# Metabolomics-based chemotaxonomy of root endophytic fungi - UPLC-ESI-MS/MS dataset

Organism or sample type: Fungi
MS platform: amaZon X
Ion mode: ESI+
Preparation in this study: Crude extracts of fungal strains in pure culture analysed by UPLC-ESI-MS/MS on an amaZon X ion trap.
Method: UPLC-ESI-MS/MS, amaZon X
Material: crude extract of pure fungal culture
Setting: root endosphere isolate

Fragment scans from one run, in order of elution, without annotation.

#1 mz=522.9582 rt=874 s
270.2920 ... 100 | 465.3913 ... 47 | 504.3604 ... 28 | 297.1268 ... 25 | 505.2782 ... 22 | 411.3564 ... 18 | 407.2714 ... 15 | 506.4574 ... 15 | 351.2205 ... 13 | 463.3042 ... 13 | 477.2020 ... 13 | 367.3486 ... 11 | 321.3455 ... 10 | 377.1604 ... 10 | 464.2817 ... 9 | 488.5011 ... 9 | 441.3541 ... 9 | 391.1062 ... 9 | 503.3582 ... 9 | 409.1371 ... 8 | 365.1109 ... 8 | 251.0403 ... 8

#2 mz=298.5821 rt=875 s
252.2097 ... 100 | 268.1468 ... 98 | 280.9594 ... 94 | 133.1777 ... 89 | 280.3032 ... 71 | 263.8969 ... 71 | 125.1469 ... 65 | 241.2713 ... 47 | 223.2094 ... 45 | 237.0839 ... 42 | 157.1456 ... 39 | 170.1461 ... 25 | 194.0522 ... 12 | 214.9240 ... 6

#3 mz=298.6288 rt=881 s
183.1629 ... 100 | 268.2371 ... 80 | 279.0532 ... 57 | 282.3025 ... 54 | 275.0222 ... 47 | 170.9910 ... 32 | 221.1437 ... 21 | 133.1767 ... 15 | 173.1111 ... 8 | 270.1994 ... 6 | 239.0434 ... 5 | 186.9688 ... 3

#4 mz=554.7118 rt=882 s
298.3107 ... 100 | 536.4885 ... 61 | 299.3056 ... 33 | 300.3380 ... 28 | 552.6395 ... 25 | 537.4680 ... 23 | 310.2753 ... 12 | 282.3152 ... 12 | 264.2761 ... 9 | 439.2920 ... 7 | 535.3312 ... 6 | 301.2830 ... 5 | 538.5278 ... 5 | 327.1619 ... 5 | 423.2116 ... 4 | 270.2759 ... 4 | 328.3053 ... 4 | 381.2810 ... 3 | 538.2850 ... 3 | 518.3327 ... 3 | 525.0980 ... 3 | 313.0856 ... 3

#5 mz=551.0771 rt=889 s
298.3192 ... 100 | 535.4138 ... 56 | 341.0959 ... 6 | 533.0934 ... 6 | 534.9803 ... 5 | 534.2018 ... 5 | 280.2275 ... 5 | 505.2464 ... 4 | 463.1660 ... 4 | 534.5552 ... 4 | 283.0637 ... 4 | 533.2557 ... 4 | 283.3044 ... 3 | 506.3934 ... 3 | 543.7408 ... 3 | 445.2094 ... 3 | 419.2712 ... 3 | 244.9620 ... 3 | 299.0887 ... 2 | 176.9960 ... 2 | 338.9905 ... 2 | 407.2405 ... 2

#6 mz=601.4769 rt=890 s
323.1669 ... 100 | 419.1979 ... 40 | 585.4901 ... 34 | 321.0933 ... 32 | 582.3401 ... 29 | 583.4373 ... 28 | 475.1384 ... 27 | 584.3323 ... 27 | 317.2050 ... 26 | 218.0219 ... 25 | 484.3656 ... 22 | 451.2743 ... 21 | 514.4191 ... 20 | 540.3322 ... 20 | 346.1301 ... 19 | 542.2718 ... 19 | 415.2232 ... 19 | 278.0532 ... 19 | 487.4719 ... 18 | 555.3033 ... 18 | 565.2208 ... 17 | 572.3335 ... 16

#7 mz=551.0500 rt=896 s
298.3348 ... 100 | 280.2582 ... 26 | 535.3937 ... 19 | 326.2111 ... 16 | 533.1861 ... 13 | 506.4771 ... 10 | 534.4092 ... 10 | 533.3629 ... 8 | 505.2337 ... 8 | 241.2320 ... 6 | 343.2053 ... 6 | 463.2473 ... 4 | 532.4539 ... 4 | 531.2484 ... 4 | 296.2529 ... 4 | 393.1584 ... 4 | 421.3205 ... 4 | 394.0952 ... 4 | 349.1542 ... 3 | 465.3409 ... 3 | 419.1511 ... 3 | 195.1539 ... 3

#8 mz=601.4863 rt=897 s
599.2315 ... 100 | 583.2943 ... 15 | 415.2132 ... 10 | 582.3842 ... 8 | 584.2329 ... 7 | 321.1190 ... 7 | 539.4097 ... 7 | 581.4301 ... 6 | 540.4479 ... 6 | 554.3401 ... 6 | 538.3846 ... 5 | 556.3671 ... 5 | 533.4763 ... 5 | 541.4168 ... 5 | 317.2324 ... 5 | 565.4325 ... 5 | 585.5057 ... 4 | 416.2319 ... 4 | 313.1633 ... 4 | 425.2968 ... 4 | 513.2426 ... 4 | 536.8661 ... 4

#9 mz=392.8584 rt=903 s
265.1220 ... 100 | 266.1466 ... 62 | 267.1527 ... 48 | 173.0804 ... 35 | 321.1682 ... 25 | 307.1532 ... 19 | 268.1419 ... 18 | 147.0803 ... 16 | 251.1024 ... 15 | 223.0744 ... 13 | 279.0885 ... 13 | 211.0559 ... 11 | 227.1953 ... 10 | 149.0253 ... 9 | 229.1914 ... 9 | 199.1138 ... 8 | 269.1068 ... 8 | 237.1003 ... 8 | 373.3203 ... 8 | 281.1721 ... 8 | 375.3338 ... 7 | 250.1676 ... 7

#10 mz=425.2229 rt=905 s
407.2584 ... 100 | 423.1937 ... 74 | 408.3334 ... 26 | 405.3399 ... 22 | 365.1842 ... 21 | 379.1258 ... 17 | 251.0734 ... 15 | 392.3741 ... 15 | 239.0698 ... 13 | 294.3641 ... 13 | 378.1525 ... 12 | 295.1487 ... 12 | 414.6880 ... 10 | 406.2334 ... 10 | 390.2290 ... 10 | 378.3270 ... 9 | 351.1814 ... 9 | 339.3016 ... 8 | 363.0808 ... 8 | 388.3033 ... 8 | 307.2585 ... 7 | 408.9804 ... 7

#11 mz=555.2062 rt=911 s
536.4784 ... 100 | 537.4257 ... 32 | 310.2383 ... 20 | 298.2549 ... 14 | 538.3964 ... 9 | 264.2692 ... 8 | 299.2298 ... 7 | 537.6169 ... 6 | 327.2532 ... 5 | 311.2517 ... 4 | 371.2233 ... 4 | 282.3070 ... 4 | 300.2954 ... 4 | 511.2536 ... 3 | 281.2669 ... 3 | 539.3555 ... 3 | 538.5172 ... 3 | 508.4324 ... 3 | 328.3914 ... 3 | 326.3555 ... 2 | 255.3027 ... 2 | 535.4633 ... 2

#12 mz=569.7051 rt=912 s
313.1531 ... 100 | 255.0993 ... 23 | 271.1881 ... 19 | 314.1534 ... 16 | 553.2235 ... 8 | 371.1447 ... 8 | 312.2703 ... 7 | 550.4742 ... 6 | 317.1354 ... 6 | 552.3518 ... 6 | 554.2484 ... 5 | 442.6807 ... 4 | 372.2039 ... 4 | 496.4510 ... 4 | 509.2348 ... 4 | 551.3109 ... 4 | 553.3992 ... 4 | 535.4573 ... 4 | 212.9847 ... 3 | 523.1996 ... 3 | 399.3030 ... 3 | 256.1186 ... 3

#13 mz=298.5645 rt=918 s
253.0383 ... 100 | 280.0845 ... 54 | 252.7406 ... 53 | 158.1156 ... 35 | 220.2092 ... 22 | 213.0519 ... 20 | 261.2083 ... 14 | 130.1438 ... 14 | 277.7300 ... 4 | 217.1037 ... 3

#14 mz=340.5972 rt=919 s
270.2433 ... 100 | 256.2480 ... 94 | 116.1477 ... 92 | 242.1862 ... 90 | 200.2274 ... 75 | 214.2419 ... 71 | 186.1711 ... 71 | 172.1770 ... 67 | 228.2033 ... 60 | 284.1442 ... 58 | 130.1006 ... 57 | 149.1260 ... 40 | 144.1241 ... 33 | 322.2669 ... 31 | 155.0936 ... 29 | 158.1370 ... 28 | 107.0825 ... 25 | 163.1308 ... 24 | 135.1133 ... 24 | 303.2554 ... 21 | 321.1924 ... 20 | 128.1231 ... 19

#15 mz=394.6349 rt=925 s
134.0751 ... 100 | 323.2296 ... 70 | 322.2144 ... 26 | 268.1334 ... 23 | 135.0502 ... 12 | 269.1509 ... 10 | 282.1429 ... 9 | 267.1021 ... 9 | 224.1365 ... 5 | 199.0486 ... 5 | 251.1499 ... 4 | 324.2413 ... 4 | 252.1699 ... 4 | 207.0218 ... 4 | 336.2740 ... 4 | 281.3485 ... 4 | 210.0220 ... 3 | 115.1373 ... 3 | 117.0277 ... 3 | 171.0532 ... 3 | 175.1155 ... 3 | 253.2405 ... 3

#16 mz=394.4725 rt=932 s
268.1302 ... 100 | 269.1180 ... 34 | 134.1238 ... 16 | 335.2020 ... 13 | 267.1137 ... 12 | 323.2878 ... 8 | 199.1147 ... 8 | 211.1119 ... 7 | 309.2523 ... 7 | 270.1580 ... 6 | 265.1595 ... 5 | 283.2369 ... 5 | 336.2511 ... 4 | 251.1284 ... 4 | 253.0932 ... 4 | 227.1538 ... 4 | 225.1034 ... 4 | 322.2388 ... 4 | 221.0741 ... 3 | 291.0956 ... 3 | 135.0804 ... 3 | 310.2471 ... 3

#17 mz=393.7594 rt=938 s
268.1388 ... 100 | 269.1496 ... 40 | 134.1122 ... 36 | 267.1276 ... 20 | 211.0977 ... 17 | 323.2615 ... 16 | 322.2322 ... 16 | 335.1974 ... 15 | 199.1039 ... 10 | 251.1661 ... 9 | 336.2212 ... 9 | 309.1754 ... 6 | 253.0952 ... 6 | 213.0893 ... 6 | 375.3086 ... 6 | 225.1435 ... 5 | 270.1349 ... 5 | 324.2442 ... 3 | 283.1645 ... 3 | 173.0671 ... 3 | 226.1093 ... 3 | 282.1664 ... 3

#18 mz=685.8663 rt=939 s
683.4738 ... 100 | 371.1732 ... 70 | 541.2252 ... 64 | 667.4462 ... 63 | 643.1783 ... 56 | 668.9938 ... 55 | 429.2719 ... 52 | 615.4641 ... 47 | 541.3755 ... 46 | 275.8971 ... 43 | 599.2429 ... 41 | 438.2116 ... 38 | 668.2690 ... 38 | 612.1785 ... 37 | 487.3974 ... 36 | 532.4908 ... 34 | 343.1505 ... 34 | 640.5316 ... 33 | 386.9657 ... 33 | 405.3696 ... 32 | 340.0531 ... 29 | 562.2411 ... 27

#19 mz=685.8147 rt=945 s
429.2718 ... 100 | 683.3460 ... 71 | 615.4535 ... 54 | 371.2394 ... 46 | 616.4141 ... 44 | 599.1958 ... 39 | 647.3353 ... 32 | 611.2362 ... 27 | 430.2056 ... 23 | 613.4707 ... 22 | 504.2408 ... 18 | 597.2012 ... 17 | 612.3038 ... 17 | 640.3946 ... 16 | 313.1049 ... 16 | 445.1569 ... 15 | 372.2358 ... 15 | 370.2687 ... 14 | 643.1766 ... 14 | 669.5313 ... 13 | 667.4478 ... 13 | 684.2469 ... 12

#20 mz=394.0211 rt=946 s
268.1576 ... 100 | 134.1072 ... 69 | 269.1647 ... 44 | 323.1894 ... 30 | 267.1408 ... 23 | 322.2232 ... 23 | 211.0746 ... 13 | 335.2476 ... 13 | 213.1264 ... 11 | 283.2084 ... 10 | 251.1874 ... 8 | 199.0454 ... 8 | 377.2620 ... 8 | 249.1182 ... 6 | 270.1446 ... 5 | 324.3039 ... 5 | 253.1198 ... 5 | 309.1560 ... 5 | 183.1154 ... 5 | 375.1194 ... 5 | 291.1616 ... 4 | 305.2079 ... 4

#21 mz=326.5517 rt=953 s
186.2354 ... 100 | 187.2047 ... 13 | 159.0522 ... 3

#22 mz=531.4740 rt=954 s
529.4144 ... 100 | 349.1457 ... 89 | 512.3038 ... 88 | 411.2932 ... 85 | 514.3344 ... 72 | 485.2441 ... 65 | 473.2914 ... 58 | 315.1907 ... 55 | 483.2352 ... 50 | 513.4508 ... 49 | 515.3177 ... 48 | 511.2598 ... 44 | 350.1436 ... 43 | 487.3843 ... 42 | 513.2438 ... 39 | 412.3221 ... 37 | 343.2073 ... 36 | 471.3213 ... 36 | 403.1365 ... 34 | 333.2398 ... 33 | 474.3017 ... 32 | 345.0894 ... 31

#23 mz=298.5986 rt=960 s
240.0529 ... 100 | 281.1154 ... 100 | 270.2782 ... 94 | 186.1470 ... 88 | 136.1781 ... 81 | 230.9903 ... 55 | 100.1248 ... 48 | 238.1784 ... 43 | 261.1148 ... 28 | 209.0312 ... 6

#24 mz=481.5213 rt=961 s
355.2286 ... 100 | 356.2139 ... 22 | 465.3194 ... 21 | 325.1636 ... 17 | 283.1155 ... 8 | 326.2288 ... 6 | 421.2515 ... 5 | 436.4622 ... 5 | 453.0613 ... 5 | 399.1859 ... 4 | 435.0463 ... 4 | 462.2837 ... 4 | 239.0683 ... 3 | 357.1093 ... 3 | 298.2201 ... 3 | 293.0222 ... 3 | 226.8577 ... 3 | 435.3334 ... 3 | 453.2331 ... 3 | 423.2832 ... 3 | 445.1792 ... 3 | 315.0555 ... 2

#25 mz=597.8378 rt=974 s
317.1785 ... 100 | 313.1697 ... 21 | 318.1838 ... 15 | 429.3241 ... 10 | 579.4098 ... 9 | 255.1317 ... 6 | 314.1616 ... 6 | 511.2160 ... 6 | 371.1992 ... 6 | 551.1682 ... 5 | 271.1636 ... 5 | 582.1326 ... 4 | 445.3719 ... 4 | 427.8346 ... 4 | 555.1110 ... 3 | 580.4801 ... 3 | 396.3073 ... 3 | 561.2094 ... 3 | 319.1764 ... 3 | 513.4526 ... 3 | 541.5219 ... 3 | 554.0685 ... 2

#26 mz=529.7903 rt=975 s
512.4304 ... 100 | 513.5065 ... 44 | 493.3774 ... 41 | 512.5903 ... 31 | 511.4735 ... 23 | 473.2725 ... 18 | 349.1058 ... 17 | 443.2828 ... 17 | 361.7697 ... 15 | 435.4351 ... 15 | 510.4061 ... 14 | 483.3440 ... 13 | 445.2534 ... 13 | 346.2309 ... 13 | 482.6765 ... 13 | 511.1511 ... 12 | 500.5750 ... 12 | 482.2990 ... 11 | 260.9763 ... 11 | 301.1782 ... 11 | 359.1993 ... 11 | 468.1458 ... 11

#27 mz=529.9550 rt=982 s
511.3661 ... 100 | 512.3848 ... 60 | 349.1838 ... 27 | 360.6999 ... 24 | 510.4539 ... 19 | 513.2748 ... 17 | 484.2391 ... 15 | 473.1540 ... 15 | 483.2562 ... 14 | 282.1521 ... 13 | 485.3289 ... 12 | 247.0718 ... 12 | 334.2083 ... 12 | 469.1269 ... 11 | 375.1134 ... 11 | 443.2437 ... 11 | 473.2993 ... 10 | 431.2298 ... 10 | 527.4722 ... 9 | 283.2230 ... 9 | 302.1784 ... 9 | 493.2713 ... 9

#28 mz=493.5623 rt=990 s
475.3597 ... 100 | 381.2441 ... 74 | 261.2018 ... 43 | 243.1693 ... 33 | 279.2192 ... 30 | 476.3748 ... 28 | 382.2184 ... 20 | 262.2162 ... 8 | 269.0766 ... 8 | 313.2484 ... 6 | 280.1756 ... 5 | 244.2252 ... 5 | 177.1140 ... 4 | 240.1307 ... 3 | 474.4910 ... 3 | 159.1128 ... 3 | 270.3083 ... 3 | 446.3205 ... 3 | 219.1638 ... 3 | 447.2885 ... 3 | 149.0821 ... 3 | 161.1396 ... 2

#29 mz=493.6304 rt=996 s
475.3610 ... 100 | 261.2264 ... 49 | 243.1591 ... 35 | 381.2250 ... 34 | 279.1978 ... 25 | 476.3692 ... 20 | 382.2526 ... 15 | 262.1838 ... 12 | 447.2972 ... 11 | 474.3358 ... 10 | 177.1786 ... 9 | 239.1082 ... 8 | 223.1242 ... 7 | 313.1093 ... 7 | 215.1392 ... 7 | 449.2506 ... 7 | 474.7316 ... 6 | 443.4082 ... 5 | 477.3859 ... 5 | 161.0824 ... 5 | 263.2145 ... 5 | 311.1193 ... 5

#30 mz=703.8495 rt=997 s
569.3451 ... 100 | 419.0963 ... 87 | 570.2350 ... 61 | 263.0640 ... 55 | 420.0887 ... 43 | 685.4778 ... 37 | 477.2722 ... 31 | 687.2817 ... 29 | 570.3787 ... 26 | 534.5496 ... 22 | 445.3344 ... 22 | 449.2408 ... 20 | 555.2088 ... 20 | 550.4594 ... 20 | 635.6536 ... 19 | 672.8441 ... 19 | 635.4075 ... 19 | 571.3672 ... 19 | 264.0228 ... 18 | 285.1152 ... 17 | 659.4222 ... 17 | 508.9594 ... 16

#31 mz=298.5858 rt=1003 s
198.1560 ... 100 | 185.1468 ... 99 | 279.0842 ... 82 | 250.9287 ... 75 | 280.1470 ... 44 | 251.1906 ... 34 | 255.9889 ... 28

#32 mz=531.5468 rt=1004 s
513.3577 ... 100 | 529.3059 ... 73 | 514.3958 ... 65 | 515.2184 ... 60 | 527.3402 ... 50 | 317.1538 ... 47 | 473.2886 ... 29 | 349.1439 ... 26 | 485.2574 ... 25 | 487.2859 ... 24 | 471.2350 ... 23 | 350.2222 ... 22 | 199.2097 ... 19 | 483.3227 ... 18 | 447.2578 ... 17 | 515.3787 ... 16 | 245.1753 ... 15 | 513.5329 ... 14 | 469.2325 ... 14 | 475.3077 ... 14 | 372.2101 ... 13 | 528.4766 ... 12

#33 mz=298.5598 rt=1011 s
281.2091 ... 100 | 109.0505 ... 75 | 240.1153 ... 64 | 253.1464 ... 57 | 238.0211 ... 57 | 255.0529 ... 54 | 252.2095 ... 27 | 149.0222 ... 25 | 256.1776 ... 18 | 214.9541 ... 11 | 160.9240 ... 10

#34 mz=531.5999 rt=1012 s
349.1506 ... 100 | 515.3109 ... 71 | 473.2872 ... 62 | 513.2979 ... 60 | 529.3547 ... 51 | 515.5431 ... 47 | 485.2740 ... 44 | 446.9744 ... 41 | 486.4510 ... 38 | 279.3187 ... 34 | 359.0581 ... 33 | 383.1565 ... 31 | 462.7013 ... 30 | 514.3132 ... 30 | 471.1226 ... 28 | 489.4145 ... 25 | 365.0974 ... 25 | 343.1542 ... 25 | 317.2119 ... 25 | 231.1452 ... 23 | 431.1423 ... 23 | 389.1723 ... 22

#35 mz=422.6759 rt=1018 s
336.2518 ... 100 | 337.2442 ... 27 | 134.1311 ... 12 | 148.1325 ... 10 | 377.2019 ... 9 | 322.2134 ... 9 | 350.2458 ... 8 | 351.2469 ... 6 | 321.0981 ... 6 | 195.0980 ... 5 | 162.1706 ... 5 | 146.9413 ... 4 | 296.1198 ... 3 | 338.2772 ... 3 | 405.2678 ... 3 | 323.1242 ... 3 | 378.3195 ... 2 | 389.1511 ... 2

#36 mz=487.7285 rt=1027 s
429.3368 ... 100 | 305.0945 ... 72 | 469.1629 ... 42 | 403.1468 ... 33 | 468.1936 ... 33 | 189.0508 ... 33 | 441.2338 ... 33 | 470.2015 ... 31 | 443.2685 ... 30 | 207.0216 ... 30 | 261.0209 ... 29 | 442.2917 ... 28 | 161.1159 ... 27 | 325.1976 ... 25 | 319.1949 ... 24 | 287.1530 ... 24 | 303.1269 ... 24 | 428.4827 ... 23 | 403.8806 ... 23 | 317.1859 ... 23 | 437.5281 ... 23 | 184.0843 ... 22

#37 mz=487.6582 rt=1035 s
429.2892 ... 100 | 317.1552 ... 63 | 264.1057 ... 53 | 305.0934 ... 46 | 469.3249 ... 42 | 441.2799 ... 40 | 177.1028 ... 36 | 315.1641 ... 35 | 485.3933 ... 27 | 437.5078 ... 23 | 371.2947 ... 19 | 443.2368 ... 19 | 378.2500 ... 18 | 145.1256 ... 17 | 471.4395 ... 17 | 471.2447 ... 17 | 367.2615 ... 16 | 402.2531 ... 16 | 285.2526 ... 16 | 431.2570 ... 16 | 442.2765 ... 16 | 444.2827 ... 16

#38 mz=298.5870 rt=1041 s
251.8969 ... 100 | 279.1470 ... 93 | 228.2101 ... 42 | 253.2674 ... 32 | 217.0268 ... 9

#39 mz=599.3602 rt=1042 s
317.1764 ... 100 | 318.2065 ... 33 | 555.1940 ... 11 | 580.4203 ... 9 | 581.4742 ... 9 | 323.2773 ... 8 | 539.4683 ... 7 | 552.3011 ... 6 | 359.2404 ... 6 | 583.1224 ... 6 | 429.7602 ... 5 | 415.0666 ... 4 | 553.2950 ... 4 | 270.3348 ... 4 | 430.9941 ... 4 | 554.4279 ... 3 | 597.2444 ... 3 | 537.2351 ... 3 | 362.8233 ... 3 | 413.0844 ... 3 | 511.3972 ... 3 | 467.2261 ... 3

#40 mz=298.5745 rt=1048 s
244.2098 ... 100 | 263.2401 ... 57 | 125.0841 ... 28 | 252.8010 ... 18

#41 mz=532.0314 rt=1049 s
514.5260 ... 100 | 515.5212 ... 49 | 512.4171 ... 17 | 362.7662 ... 12 | 513.4587 ... 9 | 349.1725 ... 9 | 280.2015 ... 6 | 473.3146 ... 5 | 463.7517 ... 5 | 288.1755 ... 5 | 485.2612 ... 5 | 475.2156 ... 5 | 530.3806 ... 5 | 486.3003 ... 4 | 498.5852 ... 4 | 411.2394 ... 3 | 488.4149 ... 3 | 347.2256 ... 3 | 487.2088 ... 3 | 250.1940 ... 3 | 243.9077 ... 3 | 518.3651 ... 3

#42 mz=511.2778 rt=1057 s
227.0384 ... 100 | 495.3024 ... 94 | 493.3718 ... 53 | 327.1116 ... 51 | 465.3082 ... 49 | 283.0890 ... 45 | 442.6752 ... 28 | 229.0098 ... 24 | 453.4427 ... 20 | 466.3128 ... 19 | 491.3940 ... 19 | 210.0842 ... 18 | 494.2608 ... 18 | 177.0790 ... 17 | 470.2801 ... 15 | 313.1158 ... 15 | 301.0922 ... 15 | 468.3341 ... 14 | 344.0853 ... 14 | 410.2989 ... 13 | 242.0798 ... 13 | 430.4031 ... 13

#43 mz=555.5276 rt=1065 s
536.4821 ... 100 | 513.2233 ... 28 | 537.4666 ... 27 | 509.3160 ... 15 | 310.3347 ... 15 | 511.2658 ... 14 | 371.1554 ... 12 | 311.3179 ... 10 | 539.2371 ... 8 | 298.2768 ... 8 | 538.3338 ... 7 | 512.2477 ... 6 | 468.7424 ... 6 | 327.2788 ... 5 | 297.0659 ... 5 | 528.4440 ... 5 | 539.7019 ... 4 | 177.0394 ... 4 | 535.4841 ... 4 | 510.4255 ... 4 | 553.2200 ... 4 | 299.2018 ... 4

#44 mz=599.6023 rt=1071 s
581.2794 ... 100 | 582.4135 ... 97 | 580.2560 ... 83 | 581.4598 ... 78 | 556.2355 ... 73 | 577.5027 ... 66 | 415.1457 ... 64 | 498.9086 ... 59 | 557.2012 ... 56 | 563.4792 ... 51 | 559.2067 ... 51 | 469.2989 ... 51 | 580.7904 ... 50 | 597.1382 ... 48 | 583.2162 ... 44 | 597.9298 ... 43 | 578.4799 ... 43 | 555.2421 ... 39 | 558.0641 ... 39 | 558.7614 ... 38 | 371.2952 ... 37 | 437.2901 ... 37

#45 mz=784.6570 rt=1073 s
598.4098 ... 100 | 722.4418 ... 71 | 750.6840 ... 57 | 765.1742 ... 48 | 522.2198 ... 48 | 765.4596 ... 46 | 782.7383 ... 44 | 781.4802 ... 43 | 721.5457 ... 42 | 502.2850 ... 41 | 739.9291 ... 40 | 779.5688 ... 39 | 737.9150 ... 38 | 736.5931 ... 37 | 618.4660 ... 37 | 700.2098 ... 37 | 599.3699 ... 37 | 779.9478 ... 35 | 723.4180 ... 35 | 520.2384 ... 31 | 776.4323 ... 28 | 717.6765 ... 28

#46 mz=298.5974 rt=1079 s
279.1512 ... 100 | 252.7499 ... 68 | 271.9281 ... 61 | 159.8892 ... 48 | 224.2719 ... 45 | 280.1562 ... 45 | 221.0526 ... 41 | 183.0220 ... 38 | 261.1825 ... 37 | 286.0219 ... 36 | 175.2094 ... 33 | 197.0532 ... 31 | 281.0440 ... 30 | 198.9594 ... 30 | 153.0526 ... 29 | 245.2093 ... 25 | 242.0532 ... 25 | 253.0373 ... 22 | 193.2404 ... 20

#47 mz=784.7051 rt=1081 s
764.0358 ... 100 | 598.5048 ... 84 | 721.3627 ... 64 | 779.4354 ... 60 | 722.2875 ... 59 | 683.3046 ... 58 | 749.4609 ... 56 | 235.0853 ... 52 | 597.5471 ... 47 | 782.6866 ... 46 | 781.7083 ... 45 | 457.2405 ... 44 | 759.4289 ... 44 | 764.3677 ... 43 | 762.3688 ... 41 | 763.6447 ... 40 | 741.4351 ... 40 | 719.0958 ... 39 | 437.1469 ... 39 | 775.7411 ... 37 | 779.0277 ... 37 | 546.1781 ... 36

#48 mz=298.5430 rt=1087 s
287.2722 ... 100 | 237.2810 ... 84 | 245.1268 ... 83 | 275.9286 ... 81 | 274.8033 ... 75 | 261.2414 ... 74 | 279.1132 ... 64 | 168.0830 ... 63 | 200.0844 ... 62 | 239.2748 ... 56 | 256.0219 ... 51 | 181.1015 ... 49 | 293.2430 ... 47 | 255.1159 ... 39 | 141.9594 ... 37 | 277.2453 ... 36 | 164.9281 ... 35 | 267.8711 ... 33 | 254.0841 ... 30 | 267.1156 ... 25 | 198.2408 ... 24 | 263.8969 ... 23

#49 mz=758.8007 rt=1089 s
738.3859 ... 100 | 740.3524 ... 91 | 299.0012 ... 80 | 502.9336 ... 75 | 715.1768 ... 64 | 300.9593 ... 64 | 721.5193 ... 58 | 479.2746 ... 56 | 505.0067 ... 56 | 712.0385 ... 54 | 465.2406 ... 53 | 715.9995 ... 52 | 741.0164 ... 50 | 708.4136 ... 49 | 712.9293 ... 47 | 459.3774 ... 47 | 429.0211 ... 45 | 756.4963 ... 45 | 738.9620 ... 45 | 664.4889 ... 44 | 354.9723 ... 44 | 722.8321 ... 44

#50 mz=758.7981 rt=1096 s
502.9095 ... 100 | 429.0045 ... 84 | 738.0018 ... 79 | 738.5690 ... 73 | 736.0221 ... 66 | 678.9713 ... 62 | 739.7705 ... 59 | 751.5550 ... 54 | 741.6140 ... 50 | 698.5501 ... 47 | 739.3314 ... 42 | 713.5289 ... 40 | 660.5315 ... 40 | 710.9256 ... 39 | 683.3669 ... 38 | 719.6054 ... 38 | 738.7473 ... 37 | 707.4907 ... 37 | 712.3492 ... 37 | 658.4299 ... 37 | 260.0841 ... 35 | 266.9877 ... 34

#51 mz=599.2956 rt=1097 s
555.1843 ... 100 | 581.1016 ... 42 | 580.5660 ... 35 | 562.3561 ... 32 | 576.1812 ... 32 | 577.4637 ... 29 | 575.7028 ... 29 | 493.1274 ... 29 | 557.3372 ... 28 | 582.2878 ... 28 | 581.4211 ... 26 | 579.6939 ... 25 | 518.1874 ... 25 | 519.0416 ... 24 | 279.1156 ... 24 | 556.2095 ... 23 | 405.0843 ... 23 | 391.2422 ... 22 | 520.0533 ... 22 | 359.2405 ... 21 | 563.0365 ... 21 | 554.8724 ... 21

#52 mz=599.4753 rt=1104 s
580.4743 ... 100 | 555.1591 ... 96 | 555.3786 ... 81 | 515.1409 ... 68 | 578.6610 ... 67 | 309.8692 ... 60 | 576.5630 ... 58 | 554.6919 ... 53 | 361.8970 ... 52 | 500.3615 ... 52 | 501.6560 ... 47 | 588.7919 ... 47 | 528.2344 ... 44 | 580.1612 ... 43 | 561.0531 ... 43 | 254.0233 ... 42 | 577.0218 ... 40 | 553.9647 ... 38 | 570.8662 ... 38 | 387.2406 ... 37 | 492.1104 ... 37 | 551.6315 ... 36

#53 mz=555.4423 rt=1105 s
536.4584 ... 100 | 537.6251 ... 50 | 511.1867 ... 41 | 264.1477 ... 27 | 537.2230 ... 24 | 538.3796 ... 22 | 362.8992 ... 22 | 552.7864 ... 19 | 530.9304 ... 19 | 494.9250 ... 19 | 447.1179 ... 18 | 527.2078 ... 18 | 492.5583 ... 18 | 310.2349 ... 17 | 539.1108 ... 16 | 513.8031 ... 15 | 388.0531 ... 15 | 536.0826 ... 14 | 504.9907 ... 14 | 428.2635 ... 14 | 477.0662 ... 14 | 512.1119 ... 14

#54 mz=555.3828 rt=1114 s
536.4240 ... 100 | 537.8020 ... 47 | 455.2462 ... 46 | 537.4240 ... 39 | 511.1402 ... 36 | 498.7727 ... 36 | 521.9572 ... 35 | 537.1956 ... 34 | 499.3298 ... 31 | 536.1207 ... 28 | 363.8091 ... 25 | 538.3078 ... 25 | 492.8047 ... 24 | 531.1661 ... 23 | 495.1862 ... 22 | 515.0403 ... 22 | 361.8115 ... 21 | 522.5830 ... 21 | 337.0847 ... 21 | 492.2305 ... 21 | 476.8709 ... 21 | 535.4100 ... 20

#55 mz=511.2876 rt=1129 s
466.1083 ... 100 | 490.6651 ... 88 | 506.2839 ... 85 | 413.0826 ... 84 | 509.4437 ... 76 | 492.7388 ... 75 | 503.2729 ... 75 | 500.6630 ... 70 | 384.1286 ... 66 | 471.6561 ... 63 | 495.2242 ... 59 | 503.5689 ... 56 | 466.7280 ... 55 | 463.8724 ... 55 | 474.8805 ... 55 | 489.2733 ... 55 | 434.0027 ... 52 | 504.8787 ... 51 | 485.0935 ... 50 | 491.7415 ... 50 | 376.3037 ... 49 | 475.9519 ... 49

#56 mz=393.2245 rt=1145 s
268.1440 ... 100 | 269.0767 ... 21 | 376.3012 ... 16 | 267.1324 ... 15 | 199.1106 ... 12 | 291.1086 ... 11 | 251.0576 ... 10 | 375.2547 ... 10 | 335.2404 ... 9 | 270.0892 ... 8 | 240.9853 ... 7 | 209.1182 ... 6 | 333.2711 ... 6 | 249.0566 ... 6 | 225.1174 ... 5 | 341.0843 ... 5 | 310.1408 ... 5 | 149.0834 ... 5 | 265.2437 ... 5 | 263.0846 ... 5 | 253.1047 ... 4 | 292.9593 ... 4

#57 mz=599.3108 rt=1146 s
580.8625 ... 100 | 466.0470 ... 98 | 552.6470 ... 63 | 488.9906 ... 54 | 586.3654 ... 53 | 342.1156 ... 47 | 470.0842 ... 47 | 582.4938 ... 43 | 566.2092 ... 39 | 574.0847 ... 34 | 441.1157 ... 29 | 554.4906 ... 29 | 572.7722 ... 28 | 551.8971 ... 28 | 573.5560 ... 27 | 553.8655 ... 26 | 457.0842 ... 25 | 371.1466 ... 25 | 555.1882 ... 22 | 581.2083 ... 22 | 577.6000 ... 21 | 449.1466 ... 19

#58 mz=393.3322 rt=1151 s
268.1717 ... 100 | 267.1241 ... 58 | 269.1288 ... 42 | 251.1068 ... 22 | 183.1334 ... 21 | 335.2195 ... 18 | 376.2465 ... 16 | 323.1155 ... 15 | 280.0023 ... 13 | 375.4323 ... 10 | 358.0854 ... 10 | 281.2089 ... 9 | 292.2720 ... 9 | 200.0844 ... 9 | 283.1595 ... 8 | 252.0217 ... 7 | 215.2255 ... 7 | 149.0929 ... 7 | 375.2784 ... 6 | 278.9895 ... 6 | 239.0680 ... 6 | 377.8354 ... 5

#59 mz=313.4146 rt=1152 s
227.0746 ... 100 | 257.2561 ... 97 | 197.9282 ... 82 | 219.1535 ... 51 | 294.2094 ... 48 | 271.1469 ... 47 | 238.8663 ... 46 | 214.0863 ... 39 | 288.9283 ... 38 | 266.9890 ... 37 | 215.1172 ... 35 | 160.9288 ... 34 | 166.1777 ... 33 | 231.1159 ... 32 | 269.0842 ... 32 | 281.1601 ... 31 | 145.0834 ... 31 | 165.0841 ... 29 | 123.1157 ... 29 | 125.0508 ... 28 | 240.0841 ... 28 | 115.0835 ... 27

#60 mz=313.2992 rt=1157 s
159.1155 ... 100 | 283.7755 ... 99 | 299.7405 ... 69 | 227.1895 ... 65 | 215.1468 ... 60 | 257.2315 ... 58 | 239.1641 ... 57 | 300.0575 ... 49 | 137.1242 ... 48 | 139.1413 ... 44 | 243.1781 ... 37 | 184.0840 ... 35 | 209.1783 ... 34 | 149.0469 ... 34 | 197.1159 ... 34 | 125.1004 ... 34 | 295.8992 ... 34 | 150.9599 ... 33 | 269.2311 ... 32 | 276.0222 ... 30 | 211.2304 ... 28 | 293.2711 ... 27

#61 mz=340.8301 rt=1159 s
293.8087 ... 100 | 298.1949 ... 38 | 321.9963 ... 35 | 295.0764 ... 33 | 329.8343 ... 33 | 177.1470 ... 31 | 206.0219 ... 31 | 172.1761 ... 29 | 251.9242 ... 27 | 315.9614 ... 25 | 320.1487 ... 25 | 228.8208 ... 23 | 109.0841 ... 21 | 131.0529 ... 20 | 265.3037 ... 19 | 221.9594 ... 19 | 277.0578 ... 19 | 117.0144 ... 19 | 295.8273 ... 17 | 297.1385 ... 16 | 321.0532 ... 16 | 145.0534 ... 16
